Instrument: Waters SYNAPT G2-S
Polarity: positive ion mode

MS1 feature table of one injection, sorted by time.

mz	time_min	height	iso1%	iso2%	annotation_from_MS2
206.081	1.85	2.2e3	-	-
212.091	1.85	2.2e3	-	-
178.086	1.85	2.1e3	-	-
241.119	1.85	2.0e3	-	-
182.118	1.85	1.7e3	-	-
181.072	1.93	3.1e6	-	-
247.129	1.93	8.4e4	13	2
207.111	1.93	5.5e4	-	-
275.111	1.93	5.3e4	-	-
201.124	1.93	4.8e4	-	-
195.113	1.93	2.8e4	-	-
206.045	1.93	1.5e4	-	-
173.081	1.93	1.2e4	-	-
126.092	1.93	1.0e4	-	-
130.050	1.93	9.4e3	-	-
307.126	1.93	8.9e3	-	-
229.119	1.93	8.0e3	-	-
269.111	1.93	7.1e3	-	-
267.133	1.93	6.6e3	-	-
229.068	1.93	6.3e3	-	-
122.025	1.93	5.8e3	-	-
255.134	1.93	5.7e3	-	-
277.117	1.93	4.9e3	-	-
283.127	1.93	4.8e3	-	-
156.077	1.93	4.6e3	-	-
224.128	1.93	4.3e3	-	-
178.050	1.93	4.1e3	-	-
238.107	1.93	3.8e3	-	-
244.097	1.93	3.4e3	-	-
236.091	1.93	3.4e3	-	-
126.055	1.93	3.4e3	-	-
157.084	1.93	3.3e3	-	-
254.101	1.93	3.0e3	-	-
222.113	1.93	2.9e3	-	-
183.113	1.93	2.9e3	-	-
152.108	1.93	2.7e3	-	-
234.076	1.93	2.4e3	-	-
172.097	1.93	2.4e3	-	-
178.123	1.93	2.4e3	-	-
215.139	1.93	2.3e3	-	-
253.068	1.93	2.2e3	-	-
206.118	1.93	2.1e3	-	-
262.107	1.93	1.9e3	-	-
259.078	1.93	1.9e3	-	-
243.082	1.93	1.7e3	-	-
188.071	1.99	3.2e5	-	-	C11H10NO2+
146.060	1.99	1.4e5	-	-
316.176	1.99	1.2e5	-	-
281.113	1.99	4.4e4	-	-
118.065	1.99	3.9e4	-	-
399.125	1.99	3.8e4	-	-
132.102	1.99	2.8e4	-	-
243.048	1.99	2.7e4	-	-
205.097	1.99	2.5e4	-	-
360.201	1.99	2.1e4	-	-
235.108	1.99	2.1e4	-	-
304.150	1.99	2.0e4	-	-
302.196	1.99	1.8e4	18	-
170.060	1.99	1.7e4	-	-
196.096	1.99	1.5e4	-	-
344.207	1.99	1.3e4	-	-
281.149	1.99	1.3e4	-	-
162.055	1.99	1.2e4	-	-
245.098	1.99	8.0e3	-	-
123.044	1.99	6.8e3	-	-
190.086	1.99	6.7e3	-	-
209.129	1.99	6.1e3	-	-
137.060	1.99	5.9e3	-	-
255.084	1.99	5.8e3	-	-
132.045	1.99	5.3e3	-	-
258.077	1.99	4.9e3	-	-
211.108	1.99	4.7e3	-	-
213.124	1.99	4.6e3	-	-
387.161	1.99	4.5e3	-	-
326.160	1.99	4.0e3	-	-
160.076	1.99	3.7e3	-	-
167.070	1.99	3.4e3	-	-
218.081	1.99	3.4e3	-	-
194.081	1.99	3.3e3	-	-
257.099	1.99	3.2e3	-	-
260.091	1.99	3.1e3	-	-
197.080	1.99	2.6e3	-	-
120.045	1.99	2.4e3	-	-
230.117	1.99	2.2e3	-	-
264.123	1.99	2.0e3	-	-
187.108	1.99	2.0e3	-	-
269.150	1.99	2.0e3	-	-
162.022	1.99	1.8e3	-	-
108.045	1.99	1.8e3	-	-
154.086	1.99	1.8e3	-	-
145.064	1.99	1.6e3	-	-
333.116	2.08	4.8e4	-	-
166.086	2.08	3.8e4	-	-
288.180	2.08	3.1e4	-	-
317.120	2.08	2.0e4	-	-
210.113	2.08	1.4e4	-	-
164.071	2.08	1.4e4	-	-
127.039	2.08	1.2e4	-	-
395.095	2.08	1.1e4	-	-
261.123	2.08	9.1e3	-	-
134.097	2.08	7.6e3	-	-
211.058	2.08	7.2e3	-	-
278.102	2.08	6.8e3	-	-
165.055	2.08	6.7e3	-	-
237.074	2.08	5.7e3	-	-
244.135	2.08	5.6e3	-	-
153.055	2.08	5.2e3	-	-
180.064	2.08	4.8e3	-	-
327.141	2.08	4.2e3	-	-
151.076	2.08	3.7e3	-	-
232.097	2.08	3.6e3	-	-
265.155	2.08	3.4e3	-	-
215.089	2.08	3.3e3	-	-
234.112	2.08	2.9e3	-	-
276.085	2.08	2.5e3	-	-
119.049	2.08	2.0e3	-	-
222.075	2.08	2.0e3	-	-
162.092	2.08	2.0e3	-	-
441.173	2.08	1.8e3	-	-
176.071	2.13	2.7e4	-	-
272.092	2.13	1.8e4	31	-
385.146	2.13	1.6e4	20	-
197.129	2.13	1.4e4	-	-
217.097	2.13	1.1e4	-	-
263.102	2.13	1.0e4	-	-
197.092	2.13	8.5e3	-	-
241.105	2.13	8.3e3	-	-
147.044	2.13	6.3e3	-	-
252.085	2.13	5.7e3	-	-
195.064	2.13	5.0e3	-	-
208.097	2.13	4.4e3	-	-
156.102	2.13	3.9e3	-	-
211.131	2.13	3.9e3	-	-
246.112	2.13	3.5e3	-	-
227.139	2.13	3.5e3	-	-
211.095	2.13	3.4e3	-	-
271.097	2.13	2.7e3	-	-
166.123	2.13	2.7e3	-	-
379.099	2.13	2.6e3	-	-
107.086	2.13	2.0e3	-	-
163.075	2.13	1.9e3	-	-
213.110	2.13	1.9e3	-	-
163.039	2.13	1.9e3	-	-
255.103	2.19	2.4e4	-	-
229.155	2.19	1.9e4	-	-
225.124	2.19	5.8e3	-	-
225.074	2.19	5.1e3	-	-
227.125	2.19	4.5e3	-	-
325.126	2.19	4.0e3	-	-
235.058	2.19	3.4e3	-	-
311.147	2.19	3.4e3	-	-
309.131	2.19	3.1e3	-	-
383.131	2.19	3.1e3	-	-
179.070	2.19	3.1e3	-	-
221.080	2.19	3.1e3	-	-
133.101	2.19	2.7e3	-	-
135.081	2.19	1.8e3	-	-
251.139	2.19	1.6e3	-	-
287.100	2.27	1.3e6	-	-
130.050	2.27	1.2e6	4	-
265.118	2.27	7.7e5	-	-	C13H16N2O4 [M+H]+
248.092	2.27	2.2e5	-	-
136.076	2.27	1.6e5	-	-
129.066	2.27	1.5e5	-	-
247.108	2.27	1.2e5	-	-
147.077	2.27	8.6e4	-	-
219.113	2.27	4.0e4	-	-
220.097	2.27	2.6e4	-	-
266.139	2.27	2.4e4	-	-
243.134	2.27	1.7e4	-	-
220.061	2.27	1.0e4	-	-
284.092	2.27	9.9e3	-	-
263.139	2.27	7.4e3	-	-
231.112	2.27	5.3e3	-	-
202.087	2.27	4.6e3	-	-
304.077	2.27	4.4e3	-	-
226.107	2.27	3.4e3	-	-
401.140	2.27	3.4e3	-	-
207.065	2.27	3.1e3	-	-
214.087	2.27	2.4e3	-	-
242.080	2.27	1.7e3	-	-
177.055	2.33	2.8e4	11	-
340.175	2.33	1.9e4	-	-
319.126	2.33	1.7e4	-	-
215.125	2.33	1.6e4	-	-
145.029	2.33	1.3e4	-	-
300.180	2.33	1.2e4	-	-
397.110	2.33	1.0e4	-	-
209.115	2.33	9.8e3	-	-
311.121	2.33	9.5e3	-	-
344.206	2.33	8.0e3	-	-
274.069	2.33	6.3e3	-	-
246.075	2.33	3.1e3	-	-
290.195	2.33	3.1e3	-	-
149.060	2.33	3.0e3	-	-
385.111	2.33	2.6e3	-	-
130.066	2.41	2.7e4	-	-
229.105	2.41	2.3e4	-	-
162.055	2.41	1.3e4	-	-	C9H8NO2+
316.121	2.41	1.2e4	-	-
